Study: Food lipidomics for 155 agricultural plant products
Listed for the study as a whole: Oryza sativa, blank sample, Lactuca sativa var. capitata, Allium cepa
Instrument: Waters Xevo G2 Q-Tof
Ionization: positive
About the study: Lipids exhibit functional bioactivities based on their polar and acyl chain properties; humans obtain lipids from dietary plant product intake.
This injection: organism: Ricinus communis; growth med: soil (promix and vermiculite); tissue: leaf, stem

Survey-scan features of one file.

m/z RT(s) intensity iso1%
960.6572 253 1.1e5 58
617.5104 253 4.3e4 -
1475.0827 253 3.7e4 -
577.5158 253 2.7e4 -
1434.0398 253 1.9e4 -
1495.0736 253 1.8e4 98
749.5291 253 1.3e4 44
1538.1245 253 7.5e3 -
1465.0422 253 6.8e3 84
680.5178 253 5.8e3 37
599.4988 253 5.3e3 -
759.4766 253 4.2e3 -
1508.0949 253 4.0e3 -
920.5546 253 2.3e3 -
1542.1338 255 8.4e3 78
1500.0906 255 7.9e3 91
1447.0674 255 6.2e3 92
758.4458 255 4.2e3 -
919.5626 255 2.9e3 -
1473.0929 255 2.5e3 -
784.5778 257 4.3e5 48
706.5317 257 1.4e4 43
1568.1370 257 3.3e3 -
936.6538 259 1.2e5 -
579.5298 259 3.7e4 48
768.5657 259 2.9e4 43
751.5428 259 1.8e4 42
746.5642 259 9.8e3 62
430.3771 261 2.0e5 -
429.3701 261 9.4e4 -
742.5317 261 4.1e4 50
551.4218 261 4.1e3 -
925.5252 261 3.6e3 61
568.4219 261 3.3e3 -
715.5168 261 2.4e3 -
772.5856 263 1.8e5 51
734.5633 263 1.0e5 45
810.5964 263 1.3e4 49
313.2719 263 1.1e4 20
594.5117 263 7.9e3 -
337.2719 263 5.7e3 -
962.6720 265 3.1e4 -
907.5167 268 4.8e5 72
569.4330 268 3.7e3 47
601.5172 268 3.2e3 -
801.6129 268 3.0e3 -
760.5798 270 2.7e5 47
798.6036 270 8.9e4 51
718.5333 270 2.8e4 43
619.5269 270 1.0e4 38
906.5144 270 7.4e3 -
814.6289 272 4.4e3 57
632.5219 274 6.1e4 49
615.4947 274 8.3e3 -
900.6680 274 3.1e3 -
803.5650 274 3.1e3 -
744.5488 276 3.3e4 52
824.6211 276 6.4e3 47
748.5875 276 4.4e3 -
786.5961 278 2.7e5 51
939.6778 278 6.8e3 -
844.6530 278 2.8e3 67
774.6021 280 4.1e4 48
595.5277 280 4.8e3 -
771.5687 280 4.4e3 -
889.5012 280 3.4e3 -
812.6130 282 9.9e3 55
537.5319 282 6.8e3 -
964.6923 283 6.1e3 -
702.5814 283 3.9e3 -
749.6169 283 3.6e3 20
907.5174 285 7.7e4 71
905.5695 285 6.0e3 -
608.5222 287 1.9e5 41
591.4954 287 2.8e4 37
313.2737 287 6.6e3 -
613.4777 287 6.4e3 -
914.6700 287 2.2e3 -
623.5424 287 2.2e3 -
816.6502 289 3.1e4 -
800.6190 289 2.5e4 52
573.4863 289 6.5e3 41
818.6591 289 5.5e3 -
805.5668 289 2.9e3 -
634.5369 291 7.2e4 44
617.5128 291 7.5e3 40
676.5849 291 3.9e3 -
337.2713 291 2.9e3 -
674.5890 293 6.8e3 -
451.3567 295 5.0e3 -
599.5004 295 2.8e3 44
891.5248 296 2.9e4 72
890.5165 296 6.2e3 -
788.6141 299 5.7e4 47
798.6429 299 8.9e3 42
757.6278 299 7.9e3 -
744.6338 299 2.9e3 43
780.6303 299 2.3e3 69
716.6014 300 6.3e4 47
681.5650 300 9.3e3 -
699.5750 300 7.6e3 46
721.5567 300 5.9e3 -
832.6833 300 3.0e3 -
759.6508 300 2.7e3 -
826.6399 300 2.3e3 36
622.5399 301 2.8e3 -
722.5508 301 2.3e3 -
830.6727 302 9.9e3 57
844.6057 302 2.4e3 -
610.5381 304 1.8e5 42
663.4521 304 4.8e4 47
748.6569 304 2.3e4 49
313.2727 304 1.9e4 -
575.5043 304 1.6e4 45
680.4805 304 1.3e4 45
337.2725 304 1.2e4 21
830.6671 304 9.5e3 59
593.5120 304 8.1e3 -
909.5316 304 6.3e3 -
652.5812 304 5.0e3 -
903.5574 304 3.4e3 82
551.4211 304 3.1e3 -
263.2365 304 3.1e3 -
589.5160 306 2.1e3 -
636.5556 308 3.3e4 41
679.6149 308 2.1e4 58
697.6253 308 1.4e4 46
732.6624 308 5.7e3 60
814.6344 308 4.6e3 44
773.6894 308 3.9e3 -
731.6206 308 2.7e3 -
802.6402 308 2.3e3 -
885.5517 310 7.4e4 68
893.8703 314 3.0e3 -
1340.3184 314 2.0e3 -
893.5414 315 9.0e5 71
894.6307 315 1.0e4 -
892.5347 316 5.6e4 -
937.5296 316 3.7e3 76
891.5272 316 2.4e3 -
570.4435 317 5.5e3 47
844.6867 318 4.9e4 51
586.5395 318 1.5e4 -
682.6307 318 4.9e3 -
798.5923 318 2.7e3 -
951.5957 318 2.4e3 79
551.5012 320 4.3e3 51
580.5435 322 5.9e3 27
748.6558 322 3.6e3 -
953.5672 322 2.2e3 47
612.5551 324 4.8e4 41
577.5172 324 4.5e3 -
756.5532 324 2.2e3 44
826.6771 326 3.6e4 56
744.6336 326 2.7e4 -
535.4289 326 1.3e4 46
668.6155 326 4.6e3 -
758.5665 326 3.7e3 57
760.5818 326 2.9e3 50
552.4320 328 2.6e4 47
749.6216 328 2.4e4 53
784.6587 328 1.9e4 73
545.5077 328 9.1e3 -
766.6455 328 3.5e3 -
875.5307 328 3.0e3 -
858.7042 330 2.8e4 -
561.4867 330 7.2e3 40
840.6697 330 5.6e3 68
873.5734 330 2.3e3 -
638.5706 332 2.5e4 45
852.6706 332 1.7e4 57
893.5421 334 1.7e5 73
892.5357 334 1.3e4 -
800.6183 334 1.0e4 -
533.4566 334 8.8e3 34
547.5086 334 3.4e3 40
640.6204 337 4.4e3 -
551.4259 337 3.1e3 -
670.6313 338 7.2e3 42
963.7310 338 3.2e3 79
525.5207 339 4.3e3 -
854.6842 340 6.4e4 60
840.6890 340 1.4e4 56
915.5561 340 4.0e3 -
652.6212 340 2.3e3 -
1002.7579 340 2.2e3 -
397.3830 340 2.0e3 -
682.6327 342 3.5e4 52
816.7208 342 2.9e4 61
872.7169 345 3.6e4 56
947.7351 345 5.6e3 53
964.7561 345 3.4e3 -
710.6610 345 2.8e3 64
800.7275 346 1.0e4 52
826.6303 346 8.2e3 45
841.7510 346 6.5e3 -
842.7620 346 5.9e3 50
887.5660 346 3.9e3 69
749.6950 346 2.8e3 37
891.5941 346 2.5e3 -
747.6771 348 2.3e4 63
869.5563 348 1.6e4 64
765.6888 348 1.4e4 59
842.6861 348 7.2e3 58
814.6265 348 6.2e3 -
891.6022 348 2.3e3 -
1052.7748 350 6.8e4 74
855.6887 350 1.2e4 -
1055.7824 350 4.9e3 -
547.4715 350 3.7e3 -
684.6477 352 5.0e4 49
1057.7327 352 4.0e3 76
655.6405 352 2.3e3 -
519.2953 353 8.0e3 -
640.5902 353 6.7e3 -
772.6615 355 6.8e3 51
965.7385 355 3.8e3 75
798.6369 356 3.6e4 61
854.7021 356 2.4e4 -
666.6373 356 9.7e3 -
836.6899 356 5.4e3 -
856.7004 358 6.9e4 61
397.3828 358 3.1e3 -
658.5817 360 4.9e3 -
912.7128 360 3.0e3 59
747.6059 362 6.1e4 63
830.6825 362 4.0e4 51
828.6477 362 2.7e4 51
765.6182 362 2.3e4 63
818.6839 362 1.6e4 57
784.6505 362 1.3e4 28
823.6688 362 9.3e3 -
824.6807 362 9.1e3 -
815.6748 362 7.1e3 -
840.6564 362 4.6e3 -
395.3653 362 3.9e3 -
949.7493 362 3.6e3 -
810.6778 362 3.0e3 53
796.6606 362 2.6e3 -
787.6025 362 2.2e3 -
151.0769 362 2.0e3 -
561.4883 364 1.2e4 -
575.5388 364 1.1e4 40
690.5075 364 2.2e3 -
395.3716 364 2.1e3 -
871.5713 367 1.4e6 58
648.6066 367 4.9e4 54
668.6534 367 1.8e4 57
1054.7883 367 1.1e4 75
739.4768 367 3.6e3 -
698.6624 369 1.5e4 46
870.5585 369 2.1e3 -
832.6995 371 1.2e5 56
710.6637 371 1.9e4 -
397.3827 371 1.6e4 -
569.4349 371 8.9e3 42
401.2906 371 6.9e3 -
568.4272 371 6.8e3 -
1022.7882 371 3.0e3 -
782.6425 373 5.8e4 61
768.6633 375 2.8e4 -
900.7453 375 5.6e3 -
857.5340 375 4.4e3 -
931.7450 375 2.1e3 -
858.7146 377 2.8e4 57
842.6607 377 1.3e4 55
1460.9641 377 3.3e3 74
800.7250 377 3.2e3 -
854.6587 377 3.0e3 -
1030.7883 379 1.6e4 73
884.7846 381 3.6e3 70
712.6794 383 1.7e4 53
649.6096 383 1.7e4 17
682.6655 383 7.9e3 49
737.4780 383 4.6e3 42
1056.8041 385 8.5e3 71
694.6658 385 4.8e3 46
868.7880 385 2.3e3 52
552.4299 386 1.4e4 -
553.4375 387 2.5e4 39
816.7359 388 2.2e3 -
702.6385 389 6.7e3 47
685.6081 390 1.0e4 40
1462.9709 391 4.4e3 94
784.6605 391 3.2e3 28
684.6054 391 2.4e3 -
782.6413 392 8.0e3 -
856.6751 392 6.8e3 53
780.6236 392 5.0e3 60
858.7025 392 3.1e3 -
783.6567 393 3.0e3 -
1032.8065 396 4.1e3 71
696.6839 397 8.2e3 43
1355.9548 397 2.8e3 71
1350.9987 397 5.8e3 83
860.7301 398 9.1e3 60
1058.8217 404 3.3e3 -
850.6146 404 3.2e3 60
1464.9873 406 7.5e3 73
716.6665 409 8.7e5 55
681.6300 409 7.4e4 54
698.6562 409 6.2e4 61
807.5394 409 2.3e4 46
805.5385 409 2.1e4 53
191.1797 409 9.2e3 -
217.1948 409 8.4e3 -
203.1794 409 6.8e3 -
758.7090 409 5.3e3 47
327.3036 409 4.8e3 -
205.1951 409 4.8e3 -
341.3197 409 4.6e3 -
177.1631 409 4.1e3 -
409.3821 409 3.9e3 -
477.4445 409 3.8e3 -
245.2261 409 3.6e3 -
730.6815 409 3.4e3 46
381.3505 409 3.4e3 -
749.6227 409 3.3e3 53
135.1168 409 3.1e3 -
257.2263 409 3.0e3 -
395.3666 409 2.8e3 -
757.6933 409 2.8e3 -
285.2565 409 2.7e3 -
137.1336 409 2.6e3 -
109.1020 409 2.5e3 -
161.1320 409 2.4e3 -
175.1480 409 2.4e3 -
149.1330 411 7.5e3 -
189.1635 411 7.2e3 -
259.2414 411 5.0e3 -
163.1481 411 4.7e3 -
744.6990 411 3.6e3 27
271.2435 411 3.1e3 -
463.4296 411 2.3e3 -
864.6291 414 2.4e4 66
1034.8198 414 2.7e3 91
801.7287 415 2.3e3 -
800.7148 416 2.5e3 -
695.6094 417 2.5e3 50
809.5517 417 2.1e3 -
719.6857 418 5.9e3 -
713.6386 418 3.0e3 -
1379.0226 419 3.9e3 97
1467.0019 419 4.6e3 90
697.6246 420 6.0e3 52
714.6515 420 3.9e4 56
756.6873 420 5.6e3 41
679.6178 420 2.3e3 -
755.6792 421 4.7e3 -
803.5225 421 2.9e3 54
654.6528 423 5.6e3 58
766.6492 423 7.8e3 63
748.6100 424 2.7e3 -
857.5150 424 3.8e3 -
535.4293 425 7.0e3 -
748.6175 425 3.4e3 -
855.5202 425 2.8e3 52
1010.8270 425 2.8e3 74
595.4818 425 2.3e3 -
536.4320 426 3.4e3 -
698.5864 426 9.9e3 56
716.6688 427 4.7e3 54
812.6468 427 3.8e3 49
768.6651 428 1.4e4 55
859.5369 428 5.3e3 44
857.5332 428 4.9e3 58
751.6317 428 3.1e3 -
750.6343 429 3.9e3 -
890.7211 430 2.0e5 61
932.7594 430 1.8e4 38
931.7470 430 1.4e4 -
895.6814 430 4.7e3 62
919.7544 430 3.6e3 -
1006.8048 430 3.5e3 57
1007.8022 430 2.1e3 38
918.7581 431 3.7e3 -
904.7344 431 3.0e3 78
960.7681 431 2.7e3 90
852.7040 434 4.2e3 49
882.7308 435 3.8e3 70
535.4281 436 7.5e3 -
734.6616 436 5.5e3 47
840.7044 436 4.9e3 -
651.4046 436 3.0e3 -
594.4777 436 4.6e3 51
734.6670 436 4.5e3 57
878.7228 436 3.2e3 59
841.7111 437 2.6e3 41
653.4054 437 2.7e3 40
735.6593 437 2.0e3 -
866.7199 441 9.4e3 55
892.7352 446 2.8e5 64
933.7607 446 1.4e4 91
998.8524 446 7.3e3 60
897.6934 446 6.1e3 78
920.7607 446 3.1e3 60
1008.8232 446 2.3e3 67
784.7298 448 1.0e6 59
749.6929 448 5.5e4 31
766.7196 448 4.3e4 61
